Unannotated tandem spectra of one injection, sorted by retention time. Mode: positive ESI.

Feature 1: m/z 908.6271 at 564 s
81.0700; 7
95.0857; 5
97.1011; 4
109.1012; 4
266.2841; 22
284.2946; 24
286.2740; 7
534.5252; 7
552.5343; 100
570.5469; 36

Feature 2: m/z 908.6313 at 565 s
81.0700; 5
95.0856; 7
266.2837; 27
284.2954; 29
286.2730; 10
534.5220; 4
552.5339; 100
570.5447; 41
731.0187; 4
825.3214; 4

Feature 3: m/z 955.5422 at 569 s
513.1774; 63
523.1545; 43
551.1911; 8
555.1869; 100
567.1871; 6
572.1900; 56
609.1989; 9
627.2084; 91
645.2180; 53
677.2458; 19

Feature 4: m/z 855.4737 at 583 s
86.0964; 14
124.9999; 6
140.9700; 3
184.0731; 100
185.0762; 11
545.4443; 3
795.4631; 5
823.1273; 3
855.4845; 71

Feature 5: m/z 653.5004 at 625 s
97.1011; 6
145.0602; 15
159.9625; 6
174.9893; 6
280.2624; 16
308.2581; 20
395.2915; 8
465.4217; 6
653.4944; 100

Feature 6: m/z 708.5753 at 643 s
83.0852; 5
95.0849; 6
100.1118; 5
132.1053; 6
214.7762; 5
313.2719; 10
317.2472; 17
472.3620; 12
555.0154; 6
708.5745; 100

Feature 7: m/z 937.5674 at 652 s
282.1351; 4
297.1599; 5
298.1677; 4
529.2455; 19
544.2264; 7
557.2391; 15
585.2335; 13
589.2625; 6
617.2597; 100
895.5548; 12

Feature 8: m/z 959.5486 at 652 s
502.1991; 8
523.2337; 10
545.2152; 100
563.2250; 15
589.2038; 6
599.2473; 10
605.2442; 15
649.2265; 61
681.2534; 29
959.5508; 32

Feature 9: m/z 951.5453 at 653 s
83.0859; 11
255.1111; 13
384.1334; 18
573.1797; 12
605.2053; 15
623.2108; 34
637.2294; 52
641.2217; 14
655.2391; 100
673.2552; 27

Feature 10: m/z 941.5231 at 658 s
443.1702; 10
543.1868; 9
548.2245; 8
575.2128; 11
576.2211; 100
603.2088; 17
631.2000; 11
635.2375; 9
662.2247; 10
663.2229; 14

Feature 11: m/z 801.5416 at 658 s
85.0287; 6
87.8774; 5
91.0391; 7
298.1642; 6
497.3101; 16
521.1347; 6
545.3059; 14
714.5768; 9
741.6508; 6
801.5434; 100

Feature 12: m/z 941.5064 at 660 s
443.1711; 15
543.1882; 10
548.2259; 12
576.2209; 100
603.2089; 16
631.2050; 9
659.3606; 9
662.2219; 8
663.2296; 8
685.3780; 7

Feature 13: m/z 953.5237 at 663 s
455.1727; 17
483.1637; 11
539.1943; 13
560.2313; 11
587.2119; 16
588.2206; 100
615.2070; 22
643.2084; 15
647.2314; 11
675.2293; 26

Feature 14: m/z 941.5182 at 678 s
515.1547; 14
527.1898; 41
528.1973; 25
545.2057; 16
557.1661; 13
558.1683; 18
576.2227; 17
603.2097; 74
604.2109; 68
631.2035; 100

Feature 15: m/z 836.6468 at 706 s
81.0699; 5
144.1018; 15
236.1491; 100
313.2739; 10
337.2746; 7
504.3694; 9
522.3754; 18
532.3987; 13
550.4076; 23
836.6378; 75

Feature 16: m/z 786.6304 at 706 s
123.0912; 4
124.0868; 100
230.2495; 3
395.3141; 5
417.2992; 7
699.5531; 47
699.9231; 3
700.0444; 4
712.5850; 12
786.6212; 46

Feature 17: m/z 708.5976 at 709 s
144.1018; 18
236.1490; 100
428.3375; 17
439.2034; 17
446.3465; 30
495.2642; 29
496.2681; 16
497.2715; 18
498.3786; 18
609.3979; 15

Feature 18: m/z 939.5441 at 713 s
469.1863; 17
501.2118; 13
523.1972; 11
524.1994; 16
541.2072; 15
542.2108; 25
573.2322; 19
574.2407; 100
660.2409; 12
661.2460; 23

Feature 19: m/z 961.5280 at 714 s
94.9487; 3
147.0299; 4
286.7859; 3
480.0697; 4
519.2083; 4
525.2094; 5
547.1951; 14
579.2217; 47
595.2157; 100
682.2238; 78

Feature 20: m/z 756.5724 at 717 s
85.0283; 5
91.1007; 3
113.0596; 4
147.0684; 3
244.2537; 4
391.2845; 4
506.1210; 4
669.5068; 100
682.5352; 20
756.5741; 50

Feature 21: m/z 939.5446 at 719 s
469.1863; 16
501.2112; 10
524.2022; 11
541.2059; 13
542.2112; 17
573.2318; 18
574.2410; 100
601.2281; 9
660.2382; 10
661.2501; 17

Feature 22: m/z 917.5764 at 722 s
519.2401; 12
537.2506; 13
551.2643; 65
561.2491; 15
565.2434; 13
589.2467; 11
621.2708; 62
638.2745; 14
639.2814; 100
917.5767; 37

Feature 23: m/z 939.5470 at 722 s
486.1853; 17
558.2098; 10
559.2131; 20
573.2347; 44
574.2374; 100
611.2227; 10
629.2333; 14
660.2417; 14
661.2534; 31
939.5505; 9

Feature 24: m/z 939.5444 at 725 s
525.2134; 29
526.2161; 28
556.1895; 20
559.2145; 20
573.2337; 46
574.2377; 90
601.2288; 63
602.2313; 100
629.2260; 41
661.2497; 36

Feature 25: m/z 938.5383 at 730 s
469.1860; 4
513.1760; 13
525.2127; 28
527.1904; 3
555.1868; 21
586.2047; 4
601.2288; 100
628.2164; 6
660.2422; 4
879.5244; 3

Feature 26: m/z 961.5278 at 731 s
117.9149; 5
247.2062; 5
519.1624; 9
525.2149; 25
547.1937; 36
579.2214; 100
623.2105; 96
651.2053; 66
682.2242; 32
874.7678; 6

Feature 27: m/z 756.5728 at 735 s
105.9747; 4
113.0595; 6
391.2838; 7
413.2651; 6
669.5049; 100
682.5380; 19
756.5740; 49

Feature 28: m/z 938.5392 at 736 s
469.1869; 5
513.1761; 13
525.2126; 28
527.1915; 4
555.1868; 19
586.2051; 4
601.2288; 100
628.2168; 6
660.2418; 6
879.5278; 3

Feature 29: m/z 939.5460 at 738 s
514.1760; 13
525.2132; 21
526.2148; 29
555.1881; 12
556.1895; 20
574.2413; 13
601.2295; 52
602.2319; 100
629.2261; 31
661.2513; 13

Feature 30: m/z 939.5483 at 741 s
525.2125; 21
526.2173; 22
528.1971; 11
543.2224; 12
556.1887; 17
574.2440; 23
601.2288; 74
602.2325; 100
629.2249; 44
661.2588; 22

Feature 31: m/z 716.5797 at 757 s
85.8995; 4
130.9293; 4
343.1672; 5
498.2733; 6
500.0751; 5
629.5105; 100
642.5427; 57
716.5743; 53

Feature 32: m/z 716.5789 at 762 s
87.0138; 3
352.3498; 3
355.4246; 3
404.3459; 3
624.3804; 3
629.5112; 100
642.5424; 42
716.5770; 40

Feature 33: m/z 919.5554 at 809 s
119.1310; 5
172.8510; 5
420.3713; 5
481.2161; 6
553.2444; 100
554.2549; 30
623.2556; 7
641.2623; 31

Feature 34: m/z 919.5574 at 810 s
337.1056; 4
481.2216; 5
525.2501; 6
553.2444; 100
554.2521; 28
581.2365; 7
609.2382; 5
623.2524; 6
641.2611; 25
839.8875; 4

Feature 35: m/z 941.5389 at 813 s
503.2013; 38
517.2208; 20
559.2303; 33
575.2271; 83
576.2320; 35
587.2279; 9
603.2223; 20
631.2181; 77
663.2443; 100
941.5395; 46

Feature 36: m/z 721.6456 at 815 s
116.0704; 25
223.0406; 4
326.8762; 3
334.3117; 4
375.3643; 4
380.3155; 52
392.3206; 5
439.3896; 6
448.0767; 4
721.6458; 100

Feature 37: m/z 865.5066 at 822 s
236.1495; 13
270.9864; 15
288.9964; 5
301.2077; 5
329.0284; 18
583.2518; 33
609.2631; 20
619.7516; 5
797.4801; 14
865.5099; 100

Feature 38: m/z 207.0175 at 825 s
115.9640; 100
116.9718; 6
133.9745; 23
148.0867; 4
156.9905; 5
165.1134; 5
165.9909; 8
184.0013; 11
189.1135; 2
190.0974; 3

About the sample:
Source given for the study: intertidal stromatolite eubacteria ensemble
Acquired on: Q Exactive
Preparation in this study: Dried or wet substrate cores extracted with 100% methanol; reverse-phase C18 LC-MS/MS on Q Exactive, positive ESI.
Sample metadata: core depth: top; extract: methanol (100%); material: stromatolite substrate core; setting: Middle of pool; method: C18 reverse phase, positive ESI, Q Exactive; time: day 2
Dataset: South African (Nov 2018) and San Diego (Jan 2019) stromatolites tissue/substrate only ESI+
